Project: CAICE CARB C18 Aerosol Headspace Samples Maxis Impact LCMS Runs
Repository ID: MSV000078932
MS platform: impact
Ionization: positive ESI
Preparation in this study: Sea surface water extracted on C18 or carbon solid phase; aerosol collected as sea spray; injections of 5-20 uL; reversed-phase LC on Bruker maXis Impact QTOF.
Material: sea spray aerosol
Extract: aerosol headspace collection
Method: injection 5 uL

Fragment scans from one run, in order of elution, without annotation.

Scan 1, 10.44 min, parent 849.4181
#m/e	norm. int.
151.134	8
184.116	10
189.155	7
228.990	9
313.213	10
346.801	7
355.078	7
358.059	5
391.831	7
553.519	9
583.227	8
636.336	6
681.249	7
682.355	7
685.038	8
685.435	100
685.504	13
686.431	46
686.533	7
687.444	19
688.439	9
689.466	8
701.426	9
726.498	7
767.452	7
770.987	8
808.905	6
846.583	7

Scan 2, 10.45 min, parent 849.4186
#m/e	norm. int.
70.080	4
173.151	5
184.113	6
186.129	6
186.996	23
189.139	4
190.141	5
239.102	5
269.007	5
480.224	5
485.214	4
678.254	5
683.291	5
685.014	4
685.438	100
685.583	4
686.441	57
686.532	4
686.787	5
687.450	17
687.598	5
687.999	4
688.813	5
689.319	5
689.475	5
692.367	4
707.454	4
825.335	5

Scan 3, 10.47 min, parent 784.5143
#m/e	norm. int.
107.010	10
107.074	15
109.918	11
119.061	11
120.068	11
122.097	100
123.100	18
124.089	8
184.235	7
184.892	9
184.978	8
227.204	11
229.081	10
268.293	7
269.006	12
293.995	8
349.188	7
357.166	7
366.829	8
433.028	7
449.304	9
502.965	8
510.823	10
519.247	8
542.990	7
643.926	8
699.408	7
767.158	9

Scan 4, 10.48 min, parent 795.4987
#m/e	norm. int.
104.963	9
128.115	13
129.990	9
130.156	9
131.162	9
131.993	9
132.991	10
133.078	100
134.080	11
136.091	8
136.112	24
254.985	7
328.901	9
339.282	7
360.995	8
378.905	9
467.173	10
553.466	9
632.717	8
664.770	9
677.945	9
685.435	39
685.546	9
686.438	20
687.442	8
693.488	10
757.046	12
792.551	8

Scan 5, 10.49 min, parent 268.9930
#m/e	norm. int.
49.012	4
76.982	10
104.993	100
106.001	7
129.993	7
184.889	7
185.897	6
186.997	24
188.004	4
190.008	6

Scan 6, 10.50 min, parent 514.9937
#m/e	norm. int.
51.028	6
104.993	48
139.068	7
177.079	7
180.138	7
184.892	12
185.898	9
186.998	100
187.179	6
188.004	6
191.890	6
207.884	6
224.885	6
249.020	7
266.897	10
269.002	53
270.009	10
271.005	6
271.984	6
293.170	6
307.900	7
348.888	12
350.314	6
374.953	6
430.307	6
431.331	6
513.413	9
513.432	16

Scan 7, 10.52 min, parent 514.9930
#m/e	norm. int.
69.058	3
104.994	45
105.996	4
106.992	2
129.991	2
131.077	3
137.996	3
138.850	2
164.919	2
174.167	2
184.893	17
184.982	3
186.895	2
186.999	100
188.003	3
188.038	3
189.973	2
246.957	2
266.900	8
269.005	49
269.043	8
270.006	5
271.005	2
284.916	3
294.934	3
348.906	3
512.334	2
513.421	6

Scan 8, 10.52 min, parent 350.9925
#m/e	norm. int.
49.940	3
52.997	3
88.901	2
93.891	3
104.956	3
104.994	82
105.994	6
115.960	3
118.841	3
129.927	2
143.946	3
184.894	13
184.982	2
185.893	7
186.023	3
187.001	100
188.003	11
189.044	3
192.859	3
198.997	4
230.268	2
269.004	16
270.005	2
271.014	2
320.199	3

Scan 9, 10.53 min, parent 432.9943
#m/e	norm. int.
55.025	2
102.019	2
104.994	86
106.000	5
115.140	2
128.953	2
133.980	2
134.100	2
163.005	2
178.098	2
184.893	9
184.921	2
184.983	4
185.894	3
186.891	2
187.000	100
188.004	5
189.002	3
191.036	2
266.987	2
268.942	2
269.006	30
269.045	2
270.013	2
291.154	2
325.176	2
354.994	2
431.400	2

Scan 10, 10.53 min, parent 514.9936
#m/e	norm. int.
55.986	2
96.070	2
104.994	57
105.016	2
106.000	2
109.103	2
129.998	1
131.064	2
151.824	1
160.940	2
184.893	8
184.986	2
185.892	2
187.000	100
188.000	8
189.008	3
266.897	4
266.987	2
267.904	3
268.939	2
269.005	49
270.011	8
271.012	1
313.869	1
349.909	2
351.016	3
468.296	2
513.415	2

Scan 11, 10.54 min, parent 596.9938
#m/e	norm. int.
78.896	3
95.131	3
104.994	29
129.996	2
144.981	2
161.996	2
184.895	9
187.000	100
188.002	11
205.009	2
215.831	3
248.962	3
262.901	2
266.896	10
267.898	4
269.004	84
270.007	12
271.008	7
284.836	3
293.997	3
310.321	3
311.327	2
348.898	6
351.016	5
433.020	3
504.279	3
513.343	3
518.384	3

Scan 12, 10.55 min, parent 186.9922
#m/e	norm. int.
62.081	5
87.899	8
93.055	6
104.993	100
117.062	5
118.071	6
131.065	9
132.072	4
132.075	16
143.091	6
144.073	7
145.076	7
146.099	4
155.058	5
156.090	10
157.081	11
158.077	5
158.101	12
159.102	6
160.106	6
168.071	5
170.097	10
171.105	10
172.111	5
173.116	5
174.119	28
174.158	6
184.886	4

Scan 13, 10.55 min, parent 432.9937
#m/e	norm. int.
46.039	2
78.881	2
81.048	2
83.905	1
104.994	68
105.996	2
107.024	1
107.972	1
160.948	1
179.870	2
184.894	4
184.932	2
184.980	2
185.896	2
187.001	100
187.181	1
188.003	5
189.011	1
202.905	2
208.882	1
220.067	1
266.048	1
266.897	2
266.998	1
267.906	2
269.005	22
270.011	2

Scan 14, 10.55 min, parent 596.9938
#m/e	norm. int.
104.994	31
106.995	2
162.184	2
181.109	2
184.895	11
184.984	2
185.895	3
186.942	2
186.967	2
187.001	100
188.003	11
190.002	2
206.961	2
266.900	13
267.894	3
268.905	3
269.006	79
270.010	10
271.009	3
271.808	2
294.001	6
348.902	6
351.007	3
430.896	3
433.013	4
512.904	3
519.268	3
595.397	2

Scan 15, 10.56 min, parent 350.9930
#m/e	norm. int.
50.952	1
60.910	1
82.074	1
89.039	1
104.994	100
105.998	5
110.122	1
113.082	2
163.961	1
184.895	11
185.084	1
186.892	1
187.001	62
188.006	3
189.002	3
202.902	2
205.018	1
266.996	1
268.913	1
269.005	17
270.009	1
271.125	1
327.047	1
349.188	2

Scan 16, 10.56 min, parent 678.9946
#m/e	norm. int.
104.994	9
135.104	2
183.208	2
184.893	3
187.001	63
228.996	2
266.901	5
269.005	100
270.008	11
327.091	2
337.121	2
348.903	6
351.005	6
353.025	2
406.874	2
430.993	2
433.012	10
434.010	4
495.273	2
496.279	2
515.018	2
519.279	2
551.341	3
552.342	2
607.402	4
608.413	2
663.465	4
677.493	2

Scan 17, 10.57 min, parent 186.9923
#m/e	norm. int.
73.977	4
84.945	6
104.995	100
105.066	8
106.080	8
114.046	6
115.050	5
118.071	7
122.100	7
126.875	5
128.060	5
131.077	7
132.071	13
143.080	8
145.087	6
148.135	7
156.083	6
157.088	8
159.090	16
160.107	8
169.073	5
171.103	10
171.163	4
172.102	8
173.107	15
173.151	3
174.121	7
184.132	6

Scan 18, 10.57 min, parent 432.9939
#m/e	norm. int.
55.930	1
64.980	1
71.971	1
90.970	1
99.083	1
101.982	1
103.984	1
104.925	1
104.994	97
105.932	1
105.994	3
108.119	1
123.003	1
128.948	2
148.954	1
177.143	1
184.894	3
184.981	1
185.013	1
187.001	100
188.002	5
188.975	1
189.002	2
269.005	28
270.016	3
354.960	1
391.133	1

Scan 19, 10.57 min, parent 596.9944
#m/e	norm. int.
66.988	1
99.966	1
102.085	1
104.994	25
105.998	1
178.206	1
184.896	4
186.957	1
187.000	100
188.003	6
188.999	1
189.964	1
190.978	1
266.901	4
266.990	2
268.891	1
269.005	74
270.007	8
271.009	2
348.906	3
349.915	1
351.008	3
433.014	3
595.433	1

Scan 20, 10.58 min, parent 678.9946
#m/e	norm. int.
104.994	9
184.895	1
187.000	51
188.001	2
228.991	1
266.900	2
267.008	1
269.005	100
270.010	9
271.012	3
348.902	3
351.010	5
433.012	14
434.016	2
495.269	1
515.011	2
607.395	1
663.446	1
663.487	2
677.493	1

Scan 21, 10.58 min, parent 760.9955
#m/e	norm. int.
46.953	2
104.993	8
161.031	1
187.000	46
188.002	5
266.893	3
268.727	1
269.006	100
270.009	9
271.007	2
294.005	2
348.905	6
349.906	2
350.806	1
351.011	9
352.016	2
353.015	2
430.203	1
430.908	4
433.014	26
434.016	4
435.021	3
512.908	4
515.018	7
516.019	2
517.013	2
519.265	1
598.998	1

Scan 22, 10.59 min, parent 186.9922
#m/e	norm. int.
104.992	100
105.999	13
128.066	11
144.075	11
145.086	11
147.100	9
156.081	9
159.100	11
160.113	13
170.092	10
171.108	11
172.116	8
173.116	11
174.115	7

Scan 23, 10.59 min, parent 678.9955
#m/e	norm. int.
104.994	11
184.895	2
187.000	58
188.003	2
266.898	4
269.004	100
270.006	10
271.006	2
348.900	3
349.892	1
351.007	5
381.148	1
430.898	1
433.012	16
434.017	3
515.011	2

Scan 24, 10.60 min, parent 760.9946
#m/e	norm. int.
104.995	5
107.003	1
184.891	1
187.000	42
188.003	1
228.988	1
266.896	2
269.004	100
270.006	9
271.011	1
348.897	3
349.900	2
351.008	10
430.902	3
433.012	16
434.015	3
435.020	1
512.908	3
515.015	7
516.024	1
594.914	1

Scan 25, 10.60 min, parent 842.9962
#m/e	norm. int.
104.994	3
186.999	24
188.003	3
228.988	1
254.983	2
269.004	100
270.008	9
271.006	1
272.084	1
294.000	1
348.902	4
349.908	2
350.914	1
351.008	15
430.903	3
431.904	1
433.011	32
434.014	4
491.018	1
512.911	3
515.017	19
516.023	1
517.015	1
594.921	1
597.019	2
676.919	2
677.060	1
795.073	1

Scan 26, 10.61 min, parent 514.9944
#m/e	norm. int.
104.993	45
105.997	2
184.892	1
186.999	100
188.002	6
266.891	1
269.003	47
270.006	3

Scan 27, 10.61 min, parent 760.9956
#m/e	norm. int.
104.992	9
184.889	1
186.999	44
188.002	3
189.007	2
266.895	2
269.004	100
270.005	11
271.004	2
294.000	1
348.902	2
349.903	1
351.006	9
352.004	1
430.905	1
433.010	23
434.016	3
435.017	1
512.904	1
515.015	6

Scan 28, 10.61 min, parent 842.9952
#m/e	norm. int.
52.031	1
104.992	3
186.999	24
187.999	2
266.899	1
269.003	100
270.005	9
270.972	1
271.009	3
294.009	1
348.902	3
349.896	1
351.006	11
352.010	3
430.904	1
433.010	31
434.013	5
435.011	2
512.906	2
515.012	17
516.022	2
517.005	1
594.904	1
597.025	4
676.924	2
679.022	1

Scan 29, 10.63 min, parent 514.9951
#m/e	norm. int.
104.993	45
105.998	1
106.999	1
184.892	2
186.999	100
188.000	7
266.896	1
269.003	54
270.005	6

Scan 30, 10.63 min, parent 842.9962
#m/e	norm. int.
104.993	3
186.997	32
188.002	2
244.962	1
266.903	2
269.003	100
270.006	9
271.008	1
348.898	3
351.005	13
352.017	2
353.014	1
433.008	39
434.008	6
435.013	2
515.013	23
516.016	3
597.021	2
598.032	1
676.928	1
840.719	1

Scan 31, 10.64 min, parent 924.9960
#m/e	norm. int.
104.992	3
186.998	16
228.985	3
235.940	1
269.003	100
270.005	7
270.043	1
271.008	2
284.974	2
348.898	2
351.007	14
352.010	3
366.993	2
430.905	4
430.954	1
433.008	46
434.011	10
435.009	3
512.905	3
515.014	29
516.013	6
517.017	2
594.916	2
595.909	1
597.013	5
599.009	1
676.910	2
679.006	4

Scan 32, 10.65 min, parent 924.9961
#m/e	norm. int.
104.993	3
186.998	19
188.001	2
193.886	2
195.121	2
263.133	2
269.003	100
270.004	8
271.002	3
297.993	2
348.898	2
351.003	16
395.396	2
430.902	2
433.008	61
434.017	5
435.013	4
515.011	33
516.012	4
517.011	2
517.989	2
526.974	3
532.972	3
594.908	3
596.895	2
597.006	10
679.025	4
847.489	2

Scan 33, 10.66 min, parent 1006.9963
#m/e	norm. int.
104.993	6
150.066	2
186.999	18
254.987	3
269.003	100
270.006	8
271.002	3
348.930	2
351.006	17
352.007	3
364.960	4
430.900	5
433.008	49
433.139	2
434.015	9
500.974	3
508.995	2
515.011	50
516.011	10
517.012	4
594.916	3
597.011	17
598.030	3
599.020	2
677.903	3
679.020	12
843.025	2
889.914	3

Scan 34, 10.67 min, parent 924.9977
#m/e	norm. int.
104.994	7
186.998	21
187.053	2
228.992	2
254.992	3
269.002	100
270.002	14
270.068	2
271.006	3
280.956	2
348.890	2
348.934	2
351.005	15
362.952	3
430.917	2
433.007	56
434.014	5
435.009	6
515.010	41
516.014	4
519.066	3
528.971	3
594.920	2
597.011	6
598.024	2
676.899	2
679.012	4
680.013	2

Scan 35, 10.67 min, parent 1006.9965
#m/e	norm. int.
104.990	4
186.999	18
187.998	3
209.783	3
211.998	3
218.909	3
226.895	3
269.002	100
270.005	7
280.950	4
351.003	26
352.009	4
362.959	3
364.966	4
408.959	3
432.080	3
433.007	56
434.010	7
512.907	5
515.010	50
516.016	10
563.918	3
594.907	4
597.013	12
676.919	4
679.014	4
761.021	7
840.963	3

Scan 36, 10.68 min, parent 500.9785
#m/e	norm. int.
90.979	5
104.992	52
128.955	5
172.981	19
173.023	6
175.031	9
177.054	6
186.997	100
188.002	13
188.993	5
232.276	5
244.949	5
246.942	5
247.011	5
252.959	4
254.985	36
255.998	6
257.011	5
258.045	5
269.002	41
269.039	5
270.010	5
295.000	5
326.950	6
338.158	4
351.021	7
459.114	5
499.212	5

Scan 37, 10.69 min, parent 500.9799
#m/e	norm. int.
104.992	53
128.958	5
166.102	8
172.979	9
173.015	10
175.039	7
182.901	7
184.901	10
185.094	6
186.998	100
187.027	7
188.003	5
188.983	6
254.984	20
255.972	13
257.026	5
262.974	6
269.000	26
270.035	7
270.963	6
284.245	5
316.074	6
339.039	5
348.277	10
360.865	9
362.964	6
385.118	6
386.845	6

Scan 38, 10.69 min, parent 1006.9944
#m/e	norm. int.
104.995	6
151.051	4
186.999	13
228.977	4
254.982	6
267.895	4
269.002	100
270.002	4
284.988	5
292.974	4
301.328	5
348.886	6
348.975	4
351.005	12
353.003	6
362.959	6
383.002	5
430.901	7
433.006	58
434.012	9
512.907	6
513.945	5
515.008	52
516.007	13
517.009	6
574.921	5
597.014	11
679.014	8

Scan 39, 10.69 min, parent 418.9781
#m/e	norm. int.
73.053	9
79.889	9
104.993	100
105.990	11
106.013	14
169.010	9
172.978	29
172.997	10
175.037	21
180.981	10
182.901	8
184.892	7
186.997	76
203.928	7
220.973	10
233.059	9
254.984	23
255.959	9
256.968	8
266.968	9
268.999	36
310.846	9
342.997	12
363.067	7
364.956	10
383.866	8
406.046	11
417.266	10

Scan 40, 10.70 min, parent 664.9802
#m/e	norm. int.
90.978	10
104.991	18
156.989	8
162.942	9
186.998	55
188.008	10
247.011	8
254.985	25
255.017	9
256.956	9
266.968	9
269.000	100
270.002	9
280.960	9
285.941	10
344.984	13
348.986	9
408.961	11
418.983	9
420.966	8
433.000	19
448.952	10
504.845	9
524.933	10
530.941	9
552.982	8
607.390	13
651.900	8

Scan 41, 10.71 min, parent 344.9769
#m/e	norm. int.
61.991	7
62.962	11
76.075	6
98.039	10
104.993	100
105.996	11
135.074	8
147.057	7
164.047	8
180.977	8
181.985	8
198.993	12
201.942	7
202.978	10
203.031	11
214.955	7
215.010	9
224.999	7
229.023	11
229.987	7
236.997	11
260.734	6
262.982	69
263.994	7
264.977	7
278.971	11
306.949	7
343.074	8

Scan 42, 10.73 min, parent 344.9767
#m/e	norm. int.
85.112	8
98.977	8
104.959	7
104.991	100
105.993	6
116.982	6
117.848	6
154.927	6
180.916	9
180.979	20
182.041	6
196.112	8
198.958	7
198.989	11
200.979	7
217.942	7
235.924	6
240.022	6
245.986	7
256.975	7
260.962	12
262.982	61
263.982	12
264.974	7
266.942	6
278.969	7
325.142	6
327.927	7

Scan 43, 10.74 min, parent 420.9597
#m/e	norm. int.
74.085	7
98.975	8
99.863	8
104.992	22
154.932	8
161.983	9
180.981	19
181.993	7
186.997	15
198.995	13
237.830	10
239.951	8
252.987	8
256.968	100
257.968	12
262.985	12
269.007	8
274.866	9
274.978	45
275.984	9
276.983	8
278.972	7
292.985	25
294.995	7
338.971	36
356.975	17
376.047	7
417.086	7

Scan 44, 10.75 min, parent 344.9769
#m/e	norm. int.
96.123	10
98.974	15
102.967	10
104.991	100
129.991	10
150.121	10
180.980	31
186.880	11
198.990	12
202.997	11
214.992	9
218.946	11
222.892	10
232.961	9
241.983	9
250.966	9
256.990	10
262.983	38
263.913	11
268.973	11
269.945	11
278.019	10
278.970	13
279.969	17
281.915	15
289.931	9
296.981	13
322.911	10

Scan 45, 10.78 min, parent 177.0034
#m/e	norm. int.
78.957	8
98.975	53
104.053	19
116.954	8
116.975	19
119.057	18
119.969	8
123.962	10
126.966	24
131.061	41
132.068	100
133.075	39
133.973	9
134.957	9
135.957	8
136.959	9
145.074	26
147.002	9
147.083	8
153.877	9
155.983	8
157.976	10
159.091	16
159.972	10
160.102	20
160.914	9
163.129	11
175.125	73

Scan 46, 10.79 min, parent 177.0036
#m/e	norm. int.
63.025	10
74.993	10
93.869	10
98.976	64
104.045	10
112.953	9
116.975	16
119.060	14
119.080	11
126.969	12
130.055	12
131.062	42
132.069	100
134.962	19
136.962	11
141.060	14
142.953	10
145.079	21
146.086	11
146.954	19
147.965	10
148.125	13
154.961	10
157.962	10
159.092	35
160.097	12
174.957	12
175.126	77

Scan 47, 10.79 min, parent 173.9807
#m/e	norm. int.
83.095	5
90.902	5
98.957	6
98.977	27
108.914	6
111.985	8
112.978	6
114.950	5
116.944	6
116.971	7
118.061	7
118.972	6
126.965	6
131.061	32
131.940	9
132.069	100
132.958	15
133.072	18
134.962	6
142.953	11
144.087	7
144.955	5
145.080	21
146.083	9
154.030	6
157.979	9
160.101	5
172.123	7

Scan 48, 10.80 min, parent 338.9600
#m/e	norm. int.
77.051	13
98.976	43
106.952	13
112.921	12
115.914	12
153.993	15
172.938	12
173.989	13
196.007	12
201.942	15
210.976	13
214.933	13
214.956	27
220.937	15
232.968	15
235.902	13
241.914	12
250.982	22
256.968	100
257.958	26
258.929	16
271.900	16
274.977	71
292.817	13
292.984	15
293.975	12
294.995	16
301.175	14

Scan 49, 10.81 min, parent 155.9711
#m/e	norm. int.
98.957	11
98.975	29
99.046	6
104.043	12
112.955	7
113.963	8
114.948	12
115.963	5
116.957	9
116.987	12
122.965	14
130.959	9
131.971	7
132.070	8
132.959	100
133.966	13
134.957	11
141.963	11
142.959	9
148.976	12
150.969	10

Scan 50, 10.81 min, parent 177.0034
#m/e	norm. int.
92.051	9
94.898	8
98.974	56
100.960	8
104.045	8
116.973	22
119.060	18
119.156	8
124.916	8
131.062	62
132.069	100
132.955	10
132.992	8
133.071	23
134.944	7
136.955	16
138.850	7
144.958	13
145.076	26
146.087	9
147.185	9
152.968	8
154.959	8
159.092	9
160.090	13
170.983	8
172.960	7
175.126	73

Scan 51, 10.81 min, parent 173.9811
#m/e	norm. int.
48.899	9
67.059	8
85.061	11
90.904	15
97.978	9
98.975	21
110.954	8
114.944	8
119.061	8
120.065	8
121.146	8
126.966	13
127.002	8
130.927	8
131.062	40
131.934	9
132.069	100
132.960	21
133.073	15
134.959	11
135.974	8
139.895	8
144.958	9
145.076	31
146.017	10
148.072	9
158.935	8
161.121	8
